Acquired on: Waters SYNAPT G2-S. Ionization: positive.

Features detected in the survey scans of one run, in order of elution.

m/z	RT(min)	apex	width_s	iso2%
360.324	4.72	3.2e3	116	-
1013.676	4.72	3.1e3	81	-
365.162	4.72	2.8e3	142	-
241.204	4.77	2.6e3	32	-
640.536	4.82	4.2e3	137	-
741.959	4.82	2.5e3	38	-
316.264	4.82	2.4e3	29	-
551.347	4.82	2.3e3	29	-
71.086	4.90	4.0e3	501	-
483.878	4.90	2.8e3	47	-
433.332	4.95	3.4e3	125	-
421.334	4.95	3.0e3	81	-
254.248	4.95	2.4e3	64	-
226.181	4.95	2.3e3	105	-
711.440	5.00	2.5e3	55	-
133.102	5.00	2.5e3	23	-
534.346	5.00	2.5e3	238	-
343.297	5.05	2.5e3	168	-
296.295	5.15	2.1e3	32	-
595.874	5.20	2.5e3	17	-
588.370	5.25	2.5e3	64	-
661.464	5.30	2.3e3	61	-
489.359	5.30	2.3e3	17	-
252.144	5.38	2.6e3	215	-
338.231	5.38	2.5e3	81	-
103.956	5.43	2.1e3	20	-
194.119	5.48	3.2e3	87	-
74.097	5.48	2.1e3	26	-
778.548	5.53	2.6e3	52	-
453.211	5.53	2.5e3	44	-
141.164	5.53	2.4e3	61	-
195.149	5.53	2.4e3	21	-
385.234	5.53	2.2e3	40	-
415.273	5.63	4.4e3	49	-
85.102	5.63	3.7e3	122	-
720.449	5.63	2.4e3	29	-
210.160	5.68	2.5e3	121	-
133.102	5.68	2.3e3	21	-
172.170	5.68	2.3e3	40	-
525.325	5.73	2.5e3	66	-
